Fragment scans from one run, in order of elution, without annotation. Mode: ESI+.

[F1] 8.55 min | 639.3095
[105.083] 103; [283.265] 100; [357.212] 134; [405.211] 103; [407.217] 121; [421.242] 163; [435.264] 102; [448.259] 139; [451.214] 391; [452.223] 105; [465.228] 297; [466.233] 147; [467.233] 163; [476.253] 152; [492.215] 132; [493.261] 279; [494.261] 129; [495.274] 123; [503.240] 226; [509.221] 103; [521.252] 152; [522.260] 249; [523.231] 376; [537.245] 281; [538.259] 999; [539.269] 310; [547.237] 105; [548.235] 144; [549.248] 94; [565.245] 513; [566.248] 500; [595.291] 152; [596.294] 158; [608.263] 108; [621.264] 119; [637.260] 124

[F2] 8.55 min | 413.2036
[164.081] 259; [196.127] 217; [199.145] 217; [205.084] 217; [231.096] 241; [243.135] 223; [252.087] 217; [255.168] 253; [261.150] 270; [262.087] 270; [267.189] 265; [273.029] 999; [287.207] 335; [289.180] 241; [297.222] 265; [301.153] 265; [307.038] 282; [319.290] 217; [320.058] 306; [323.231] 259; [329.241] 265; [345.233] 270; [347.254] 658; [349.222] 217; [350.726] 276; [352.271] 247; [358.724] 312; [374.117] 265; [374.182] 259; [375.255] 223; [377.137] 312; [391.753] 247; [392.186] 312; [409.287] 241; [410.298] 511; [411.309] 259

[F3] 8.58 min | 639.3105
[421.235] 70; [449.267] 68; [451.215] 434; [452.222] 167; [465.228] 270; [466.235] 372; [467.237] 128; [475.243] 69; [479.239] 69; [492.215] 245; [493.259] 378; [494.264] 244; [495.274] 76; [503.245] 214; [504.249] 222; [509.217] 99; [521.254] 374; [522.258] 181; [523.232] 230; [524.238] 103; [526.258] 91; [527.258] 105; [537.249] 253; [538.256] 999; [539.260] 305; [540.263] 83; [547.232] 115; [548.236] 96; [549.245] 91; [565.245] 649; [566.247] 271; [567.252] 86; [595.287] 139; [621.271] 90; [637.267] 96; [637.301] 97

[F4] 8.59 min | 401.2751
[156.145] 124; [173.140] 75; [234.189] 84; [239.176] 88; [244.073] 90; [259.157] 84; [262.832] 106; [267.163] 80; [281.213] 86; [282.215] 92; [284.217] 124; [296.194] 82; [297.222] 165; [299.224] 245; [301.233] 80; [302.149] 108; [315.221] 80; [320.055] 104; [325.263] 96; [325.680] 84; [326.798] 92; [336.806] 96; [339.276] 80; [345.765] 102; [346.761] 82; [357.249] 84; [357.283] 104; [358.214] 75; [362.265] 96; [370.121] 86; [375.346] 92; [382.793] 112; [394.061] 90; [399.211] 999; [399.264] 102; [399.314] 82

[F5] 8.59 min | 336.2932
[101.933] 294; [134.996] 233; [148.881] 270; [149.022] 999; [150.024] 264; [155.884] 251; [158.106] 221; [160.005] 331; [161.006] 356; [165.899] 349; [178.125] 276; [179.106] 288; [187.133] 319; [196.144] 215; [221.935] 270; [224.167] 374; [249.111] 257; [253.217] 245; [255.079] 300; [281.223] 227; [295.079] 215; [298.150] 380; [299.708] 325; [300.232] 282; [306.352] 282; [314.106] 343; [317.298] 264; [331.238] 233; [334.240] 276

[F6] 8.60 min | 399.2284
[112.037] 344; [143.072] 352; [171.117] 400; [173.101] 336; [178.124] 384; [192.049] 344; [198.189] 408; [200.155] 384; [207.221] 504; [210.098] 352; [219.150] 392; [267.185] 424; [283.231] 416; [293.143] 456; [299.223] 999; [306.923] 384; [337.234] 432; [345.247] 360; [346.153] 376; [351.166] 432; [352.136] 368; [354.096] 392; [357.205] 671; [357.284] 447; [358.249] 456; [364.358] 400; [365.317] 575; [365.365] 416; [367.140] 384; [368.400] 360; [370.212] 408; [373.259] 735; [374.148] 408; [377.153] 352; [384.270] 440; [397.183] 384

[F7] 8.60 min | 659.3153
[159.113] 89; [167.072] 89; [171.077] 83; [187.070] 91; [229.082] 102; [239.237] 81; [265.250] 91; [281.182] 91; [281.226] 87; [295.201] 114; [309.138] 91; [339.285] 999; [340.287] 246; [341.213] 102; [341.297] 126; [345.202] 83; [347.020] 93; [347.249] 162; [353.253] 89; [357.210] 93; [359.135] 100; [401.167] 106; [487.211] 116; [497.764] 99; [499.226] 89; [500.726] 83; [507.266] 99; [515.230] 132; [521.250] 120; [523.270] 146; [552.319] 99; [582.863] 97; [644.410] 93; [655.343] 89; [657.249] 87; [657.443] 150

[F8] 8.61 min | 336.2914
[82.049] 111; [103.051] 108; [123.853] 93; [130.998] 91; [135.116] 91; [147.041] 91; [149.023] 999; [149.980] 133; [150.023] 159; [150.063] 126; [151.140] 103; [159.022] 156; [174.005] 113; [179.146] 118; [182.109] 101; [187.108] 128; [198.955] 116; [208.081] 136; [209.130] 93; [216.080] 103; [224.122] 91; [256.986] 121; [266.136] 118; [272.054] 161; [285.144] 101; [289.299] 111; [290.095] 146; [296.163] 123; [299.126] 98; [313.700] 91; [320.949] 101; [325.654] 146; [334.256] 86

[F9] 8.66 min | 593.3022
[157.044] 302; [197.134] 295; [212.157] 338; [245.187] 338; [273.043] 302; [288.920] 352; [293.126] 295; [318.249] 295; [349.174] 324; [354.294] 359; [408.237] 359; [410.153] 338; [426.199] 309; [448.259] 345; [451.281] 309; [460.225] 410; [462.231] 395; [468.259] 309; [487.249] 338; [490.214] 309; [492.241] 575; [494.254] 338; [504.353] 352; [506.223] 331; [524.305] 324; [529.448] 309; [533.255] 999; [534.256] 884; [553.283] 345; [558.463] 309; [559.225] 316; [575.774] 316; [576.491] 539; [578.471] 431; [590.885] 302; [591.363] 819

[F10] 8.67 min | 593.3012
[123.117] 421; [157.089] 270; [167.067] 259; [182.117] 291; [246.235] 286; [259.141] 265; [263.016] 286; [281.136] 319; [286.153] 275; [286.268] 259; [289.191] 275; [325.181] 270; [356.906] 281; [436.332] 421; [455.252] 286; [458.237] 265; [460.226] 427; [462.236] 270; [469.242] 302; [471.175] 265; [505.319] 270; [516.321] 270; [533.255] 999; [534.254] 578; [560.464] 286; [562.355] 524; [563.252] 302; [567.364] 281; [576.457] 329; [589.417] 319; [590.480] 270; [590.678] 275; [591.254] 556; [591.296] 432; [591.402] 351; [591.467] 567

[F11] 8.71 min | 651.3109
[151.035] 131; [187.076] 133; [191.076] 131; [203.170] 146; [241.156] 123; [277.063] 133; [316.898] 133; [331.168] 141; [373.186] 128; [427.716] 162; [465.267] 159; [474.199] 170; [487.208] 241; [494.259] 123; [500.189] 126; [500.229] 149; [513.189] 201; [516.221] 128; [516.827] 126; [517.232] 139; [529.228] 154; [532.236] 128; [545.241] 159; [573.248] 999; [574.246] 568; [581.461] 157; [592.372] 128; [601.241] 283; [607.379] 126; [610.851] 154; [617.410] 157; [633.262] 369; [635.277] 159; [647.461] 133; [648.808] 133; [649.364] 175

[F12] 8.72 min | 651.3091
[135.081] 320; [226.955] 339; [251.176] 237; [267.202] 275; [435.217] 269; [436.230] 336; [487.205] 314; [501.224] 208; [502.236] 183; [513.175] 192; [515.208] 205; [517.222] 320; [518.224] 183; [531.192] 339; [532.200] 195; [535.265] 202; [545.223] 480; [559.238] 272; [561.234] 224; [563.261] 327; [573.247] 999; [574.252] 752; [575.255] 275; [601.241] 503; [602.247] 291; [605.274] 230; [606.277] 416; [619.254] 234; [620.268] 295; [633.274] 570; [634.287] 247; [635.273] 221; [638.171] 189; [647.491] 202; [648.417] 208; [649.337] 224

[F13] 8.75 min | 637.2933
[150.056] 106; [155.065] 115; [159.975] 115; [205.078] 102; [223.110] 113; [243.216] 102; [280.066] 108; [289.182] 111; [341.214] 106; [360.230] 102; [389.201] 111; [405.219] 120; [477.220] 104; [479.819] 113; [490.236] 104; [491.242] 270; [492.228] 164; [501.225] 219; [505.263] 143; [506.733] 108; [520.241] 115; [528.217] 108; [535.228] 155; [536.238] 134; [539.262] 129; [550.259] 999; [551.255] 466; [551.427] 115; [552.266] 251; [552.376] 122; [563.230] 173; [565.242] 127; [567.245] 106; [577.878] 106; [606.139] 138; [635.427] 178

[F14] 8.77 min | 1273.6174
[605.275] 41; [606.284] 25; [623.288] 999; [624.290] 361; [625.292] 109; [645.269] 28; [646.273] 24

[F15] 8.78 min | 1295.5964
[158.968] 103; [302.170] 83; [405.247] 83; [407.173] 80; [467.498] 74; [538.236] 83; [555.237] 139; [559.702] 94; [571.239] 98; [580.033] 76; [623.283] 396; [624.286] 125; [625.302] 145; [627.114] 78; [627.261] 179; [627.370] 72; [630.265] 76; [633.269] 129; [641.294] 87; [643.213] 81; [643.276] 78; [645.266] 999; [646.272] 713; [647.282] 223; [651.273] 138; [652.297] 78; [667.260] 87; [668.261] 78; [673.262] 713; [673.448] 76; [674.265] 192; [675.263] 98; [699.436] 83; [712.209] 74; [751.484] 81; [1290.516] 76

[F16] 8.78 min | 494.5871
[134.994] 627; [136.990] 701; [141.058] 582; [168.080] 611; [196.172] 761; [207.075] 641; [210.120] 910; [217.211] 895; [224.098] 671; [254.149] 865; [270.318] 656; [272.088] 627; [288.916] 582; [307.280] 567; [321.124] 596; [335.252] 596; [350.082] 701; [350.902] 537; [353.262] 552; [363.122] 985; [379.224] 671; [421.259] 761; [423.341] 671; [448.366] 641; [449.268] 552; [453.242] 567; [455.307] 775; [457.331] 567; [458.331] 656; [458.374] 761; [463.702] 820; [472.732] 656; [480.269] 656; [489.238] 999; [491.278] 567; [492.379] 641

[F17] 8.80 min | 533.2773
[219.101] 92; [225.133] 69; [239.156] 69; [257.069] 69; [313.198] 100; [315.020] 84; [359.049] 68; [384.165] 115; [442.215] 156; [457.196] 79; [459.171] 69; [461.242] 126; [461.797] 69; [471.254] 128; [472.257] 114; [476.225] 160; [477.206] 76; [478.226] 68; [486.211] 91; [488.200] 68; [489.227] 114; [490.226] 115; [491.260] 137; [497.312] 75; [498.218] 69; [500.222] 270; [501.221] 113; [503.243] 82; [505.255] 85; [507.289] 84; [515.073] 101; [515.243] 999; [516.246] 240; [517.264] 114; [529.728] 74; [531.347] 100

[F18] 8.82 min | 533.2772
[96.925] 146; [149.102] 128; [223.119] 177; [251.122] 136; [277.129] 108; [305.847] 102; [322.252] 131; [337.208] 108; [340.152] 138; [340.328] 105; [340.765] 113; [376.315] 118; [396.173] 113; [399.320] 108; [437.272] 182; [447.249] 113; [451.781] 115; [459.247] 105; [467.341] 182; [468.354] 108; [475.210] 115; [489.258] 110; [492.288] 131; [494.171] 108; [496.345] 118; [505.260] 264; [506.252] 169; [513.174] 118; [513.417] 113; [515.245] 999; [515.323] 115; [516.250] 507; [517.256] 131; [529.366] 115; [530.396] 195; [531.378] 182

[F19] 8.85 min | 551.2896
[157.059] 231; [219.140] 222; [251.065] 213; [268.212] 239; [279.091] 260; [288.170] 226; [293.171] 320; [321.208] 316; [341.210] 252; [354.220] 243; [395.193] 269; [406.206] 329; [419.221] 491; [420.221] 341; [435.250] 901; [436.259] 337; [450.207] 316; [452.217] 260; [463.210] 999; [463.276] 235; [464.208] 414; [464.284] 316; [478.230] 265; [479.233] 324; [503.248] 431; [504.250] 218; [507.275] 974; [508.282] 397; [512.147] 235; [514.324] 324; [518.346] 256; [522.225] 239; [523.225] 299; [523.263] 316; [535.912] 256; [549.287] 679

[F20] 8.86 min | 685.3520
[129.067] 321; [131.085] 314; [138.096] 356; [170.098] 321; [173.143] 433; [198.091] 307; [209.085] 342; [226.099] 335; [253.109] 307; [257.232] 342; [267.131] 307; [369.264] 363; [371.260] 342; [413.195] 370; [428.199] 328; [492.209] 342; [503.204] 356; [505.347] 419; [508.120] 335; [521.251] 335; [549.285] 328; [551.267] 447; [552.265] 447; [557.322] 314; [591.221] 314; [593.271] 398; [597.299] 510; [603.257] 384; [607.291] 999; [608.238] 321; [609.301] 447; [632.425] 328; [638.279] 384; [654.827] 419; [682.285] 314; [683.381] 433

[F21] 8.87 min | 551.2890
[201.173] 143; [250.149] 149; [277.173] 156; [371.943] 140; [376.740] 159; [395.105] 143; [419.209] 156; [420.236] 227; [421.243] 168; [433.251] 146; [434.249] 255; [435.261] 380; [436.252] 199; [443.349] 137; [449.198] 174; [449.286] 280; [450.199] 187; [452.226] 243; [453.213] 149; [463.216] 999; [463.283] 333; [464.220] 373; [476.218] 268; [477.230] 299; [478.246] 227; [479.240] 352; [507.276] 516; [508.278] 249; [510.869] 152; [522.231] 320; [534.243] 187; [538.255] 162; [549.164] 146; [549.234] 205; [549.290] 271; [549.410] 177

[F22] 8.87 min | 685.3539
[162.077] 158; [171.115] 135; [187.153] 132; [201.162] 231; [211.104] 137; [233.125] 127; [255.146] 132; [262.923] 132; [342.186] 140; [357.182] 163; [371.225] 158; [420.239] 148; [450.197] 182; [524.250] 171; [534.237] 140; [535.215] 135; [540.321] 156; [546.956] 153; [579.281] 163; [593.279] 623; [594.283] 265; [607.291] 999; [608.290] 296; [613.172] 132; [620.298] 135; [621.272] 283; [627.157] 132; [635.288] 249; [636.284] 265; [636.319] 158; [667.311] 345; [668.319] 228; [682.307] 132; [682.455] 143; [683.320] 143; [683.441] 169

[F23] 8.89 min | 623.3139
[168.126] 155; [195.056] 157; [421.236] 150; [452.222] 177; [457.235] 165; [462.211] 215; [476.220] 223; [477.224] 319; [485.237] 345; [486.205] 175; [486.234] 147; [487.221] 266; [487.253] 195; [488.208] 162; [489.221] 251; [494.266] 218; [501.217] 150; [503.243] 355; [513.230] 160; [515.244] 593; [516.245] 281; [521.258] 170; [522.227] 177; [522.257] 180; [531.245] 487; [532.240] 291; [549.250] 489; [550.253] 403; [551.263] 570; [552.269] 398; [559.234] 613; [560.240] 248; [605.272] 999; [606.279] 213; [621.267] 259; [621.429] 378

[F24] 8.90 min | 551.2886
[166.089] 109; [173.135] 119; [193.126] 141; [197.040] 122; [204.108] 117; [223.084] 119; [227.135] 109; [250.142] 112; [251.238] 112; [294.276] 117; [329.047] 109; [371.056] 114; [403.715] 122; [420.184] 129; [445.341] 131; [448.199] 197; [461.278] 122; [463.210] 202; [464.214] 202; [465.212] 114; [466.200] 117; [475.210] 136; [476.223] 265; [477.230] 195; [477.279] 163; [478.248] 131; [479.244] 156; [493.258] 175; [503.246] 195; [521.254] 292; [522.271] 212; [548.233] 112; [548.298] 112; [549.028] 112; [549.248] 999; [549.404] 141

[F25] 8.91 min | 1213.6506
[227.958] 49; [273.225] 61; [323.150] 59; [390.093] 64; [395.869] 60; [423.193] 67; [471.133] 63; [505.248] 50; [509.237] 52; [524.260] 52; [533.255] 999; [534.257] 465; [534.820] 58; [535.261] 261; [536.247] 50; [537.327] 70; [539.224] 70; [571.219] 51; [637.143] 51; [668.194] 50; [668.456] 51; [679.071] 52; [690.131] 51; [692.527] 52; [698.657] 74; [708.173] 74; [709.336] 51; [771.398] 51; [809.421] 54; [877.885] 50; [919.789] 50; [961.491] 50; [997.834] 60; [1073.254] 50; [1096.523] 51; [1125.369] 54

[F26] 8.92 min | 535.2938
[222.151] 27; [420.230] 31; [433.200] 44; [434.247] 40; [435.253] 139; [436.254] 72; [437.256] 24; [447.217] 149; [448.219] 52; [448.259] 23; [461.234] 36; [462.236] 30; [463.279] 54; [464.288] 53; [474.244] 38; [475.242] 23; [489.252] 28; [500.218] 31; [501.212] 22; [505.254] 28; [506.234] 79; [507.274] 161; [508.276] 73; [509.280] 31; [515.248] 67; [516.239] 38; [517.261] 34; [533.254] 999; [533.375] 33

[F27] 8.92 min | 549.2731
[122.859] 225; [126.053] 284; [142.079] 234; [235.134] 197; [236.133] 197; [237.106] 193; [241.107] 193; [244.141] 193; [249.057] 229; [252.157] 202; [329.057] 215; [395.433] 206; [401.702] 225; [420.222] 376; [448.146] 252; [448.184] 206; [461.202] 637; [462.208] 358; [463.210] 289; [471.305] 211; [476.220] 683; [477.223] 330; [478.270] 211; [482.351] 206; [488.227] 504; [489.218] 298; [503.242] 963; [504.247] 275; [507.276] 215; [507.370] 220; [521.256] 999; [527.052] 293; [531.240] 248; [539.996] 197; [546.408] 202; [547.350] 376

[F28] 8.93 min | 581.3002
[155.072] 149; [181.053] 137; [272.199] 128; [282.181] 116; [307.220] 114; [393.263] 107; [421.248] 107; [427.173] 137; [429.327] 121; [435.214] 173; [447.868] 123; [448.227] 118; [451.248] 156; [452.218] 107; [463.261] 114; [472.239] 118; [476.220] 237; [477.236] 147; [478.226] 249; [493.255] 107; [494.281] 151; [503.252] 284; [521.231] 144; [522.251] 194; [524.282] 125; [525.824] 114; [536.243] 137; [537.282] 133; [538.291] 111; [549.249] 999; [550.253] 457; [550.380] 107; [551.269] 142; [552.249] 111; [565.180] 111; [579.231] 180

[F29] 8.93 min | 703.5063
[125.096] 354; [158.962] 401; [165.062] 370; [167.108] 370; [226.948] 999; [236.139] 417; [251.175] 362; [335.214] 543; [345.277] 362; [355.190] 354; [403.231] 354; [430.913] 559; [515.323] 370; [517.311] 354; [547.136] 385; [549.279] 370; [551.291] 354; [552.666] 385; [554.123] 441; [569.104] 378; [598.134] 590; [601.264] 409; [615.131] 480; [615.160] 700; [632.152] 771; [633.153] 409; [636.871] 354; [652.921] 378; [666.116] 433; [688.156] 559; [690.180] 401; [695.683] 393; [701.381] 606; [701.403] 370; [701.454] 763; [701.742] 362

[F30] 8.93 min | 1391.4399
[243.079] 60; [279.097] 69; [305.239] 66; [308.149] 64; [428.227] 50; [473.264] 74; [535.270] 88; [536.274] 56; [579.266] 84; [582.273] 94; [616.116] 52; [623.478] 52; [626.303] 62; [648.302] 50; [668.185] 66; [688.189] 86; [689.173] 93; [695.677] 53; [696.486] 50; [706.184] 999; [706.961] 58; [707.180] 308; [708.179] 345; [709.182] 194; [710.187] 123; [732.188] 50; [747.419] 52; [794.621] 52; [866.582] 65; [919.161] 54; [937.526] 60; [1137.987] 53; [1291.842] 53; [1342.673] 54; [1388.620] 72; [1389.378] 89

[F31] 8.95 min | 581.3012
[153.049] 125; [191.173] 125; [256.100] 122; [266.042] 130; [281.193] 159; [294.945] 135; [336.109] 215; [374.814] 125; [406.209] 122; [420.224] 122; [435.216] 173; [438.022] 146; [444.933] 125; [449.238] 183; [450.245] 210; [464.206] 130; [476.218] 436; [477.223] 359; [478.249] 186; [479.255] 181; [489.223] 154; [507.379] 122; [521.254] 242; [522.243] 135; [525.299] 128; [536.250] 125; [537.283] 252; [549.248] 999; [550.251] 678; [551.254] 303; [552.261] 194; [553.279] 199; [554.288] 128; [561.220] 202; [579.235] 369; [579.290] 202

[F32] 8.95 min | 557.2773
[118.125] 486; [119.055] 716; [129.042] 635; [135.082] 486; [169.051] 635; [173.219] 567; [201.088] 500; [220.937] 594; [224.182] 607; [246.117] 553; [265.137] 580; [268.215] 594; [270.167] 486; [292.071] 580; [301.209] 607; [313.175] 756; [321.274] 526; [343.224] 580; [351.256] 526; [392.206] 837; [404.879] 540; [409.046] 662; [462.276] 540; [467.309] 486; [479.297] 607; [483.226] 540; [511.349] 635; [513.262] 486; [526.828] 810; [535.275] 864; [536.307] 662; [539.261] 580; [550.129] 486; [551.352] 567; [554.393] 999; [555.366] 837

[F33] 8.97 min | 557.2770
[140.072] 615; [149.143] 661; [158.972] 538; [159.080] 661; [207.138] 599; [228.087] 538; [236.151] 753; [255.095] 676; [265.244] 815; [273.139] 553; [303.055] 676; [307.272] 584; [310.129] 569; [312.700] 999; [335.303] 553; [343.282] 553; [355.209] 738; [362.689] 538; [372.199] 615; [375.759] 768; [409.364] 584; [419.251] 860; [469.194] 553; [483.370] 707; [488.273] 676; [489.391] 615; [498.302] 722; [513.250] 646; [519.477] 753; [539.239] 584; [551.546] 676; [554.375] 584; [554.888] 646; [555.306] 784; [555.369] 968; [555.437] 599

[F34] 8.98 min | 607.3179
[156.102] 57; [219.109] 59; [413.226] 60; [434.243] 99; [435.206] 92; [435.249] 63; [445.195] 82; [446.222] 74; [447.217] 90; [448.227] 85; [460.219] 174; [461.233] 176; [462.235] 104; [463.214] 58; [473.236] 65; [478.016] 58; [489.258] 58; [490.269] 65; [505.226] 94; [505.256] 68; [506.239] 62; [519.241] 147; [532.952] 59; [533.253] 897; [534.256] 482; [535.267] 999; [536.268] 326; [537.273] 112; [550.253] 113; [551.249] 63; [561.245] 69; [576.267] 62; [578.241] 99; [579.289] 158; [605.385] 68; [605.457] 67

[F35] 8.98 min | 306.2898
[161.024] 704; [197.134] 704; [224.196] 999; [227.939] 655; [234.024] 672; [257.107] 672; [278.107] 852; [287.117] 721

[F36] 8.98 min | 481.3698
[105.071] 666; [145.052] 683; [155.043] 599; [159.043] 733; [162.099] 966; [171.114] 583; [181.093] 999; [222.097] 716; [224.137] 633; [231.090] 783; [245.069] 833; [251.118] 733; [263.232] 616; [272.169] 633; [273.162] 716; [278.071] 666; [283.202] 633; [284.304] 999; [289.167] 783; [303.189] 633; [335.736] 866; [339.213] 749; [367.327] 599; [376.148] 616; [386.262] 816; [415.243] 733; [437.245] 733; [439.276] 699; [444.304] 916; [462.460] 749; [462.785] 799; [463.389] 616; [467.295] 766; [477.259] 616; [479.320] 466

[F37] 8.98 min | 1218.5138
[317.199] 23; [340.806] 23; [390.317] 26; [391.174] 25; [414.964] 26; [518.126] 26; [524.250] 28; [534.256] 29; [534.796] 24; [535.270] 999; [535.528] 24; [535.763] 23; [536.271] 360; [536.362] 23; [537.273] 102; [538.266] 30; [565.289] 21; [569.247] 23; [588.214] 23; [607.289] 39; [608.551] 33; [619.276] 24; [637.287] 21; [643.244] 22; [645.264] 21; [651.416] 26; [652.279] 28; [678.412] 25; [683.197] 37; [742.449] 24; [748.440] 27; [895.447] 21; [1174.492] 24; [1213.594] 23; [1214.592] 28; [1215.567] 22

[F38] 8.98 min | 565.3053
[141.129] 160; [194.087] 164; [195.133] 182; [209.188] 168; [216.932] 179; [226.146] 160; [261.099] 182; [273.227] 208; [284.295] 999; [285.301] 186; [327.200] 175; [341.221] 157; [346.227] 171; [354.306] 193; [362.932] 168; [378.278] 197; [404.787] 171; [431.197] 215; [449.232] 201; [460.222] 255; [461.228] 244; [462.223] 164; [477.219] 208; [510.283] 164; [521.213] 281; [533.253] 565; [534.258] 336; [535.258] 211; [537.282] 598; [546.505] 182; [547.277] 350; [547.462] 171; [551.328] 179; [562.407] 182; [562.861] 171; [563.403] 259

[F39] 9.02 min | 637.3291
[226.948] 166; [359.171] 129; [362.929] 183; [457.798] 111; [476.218] 165; [476.260] 118; [477.220] 128; [485.228] 411; [486.204] 126; [486.230] 159; [487.208] 178; [503.240] 200; [504.247] 220; [513.229] 144; [515.241] 311; [519.225] 111; [521.259] 381; [531.236] 764; [532.246] 499; [541.221] 200; [549.247] 999; [550.252] 557; [551.254] 264; [552.274] 119; [559.232] 782; [560.232] 455; [561.255] 124; [563.266] 124; [591.262] 205; [592.265] 188; [605.274] 610; [606.286] 314; [634.396] 118; [635.238] 235; [635.345] 170; [635.435] 306

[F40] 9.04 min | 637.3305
[158.962] 147; [226.946] 148; [263.126] 115; [430.918] 112; [476.224] 111; [485.233] 263; [486.220] 212; [487.209] 160; [487.243] 189; [493.246] 107; [497.235] 112; [499.218] 166; [500.220] 107; [503.244] 249; [513.213] 117; [515.245] 305; [516.245] 149; [517.247] 149; [521.251] 226; [531.237] 417; [532.243] 184; [534.251] 104; [536.241] 102; [541.226] 108; [549.249] 999; [550.259] 405; [551.254] 204; [559.236] 413; [560.236] 167; [565.247] 241; [592.263] 151; [605.273] 318; [606.279] 201; [634.451] 237; [635.385] 107; [635.461] 139

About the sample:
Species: Cyanobacteria
Acquired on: maXis
Preparation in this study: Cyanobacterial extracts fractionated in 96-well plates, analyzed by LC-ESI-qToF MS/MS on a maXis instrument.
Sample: method: LC-ESI-qToF MS/MS, maXis
Data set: Cyanobacteria
MassIVE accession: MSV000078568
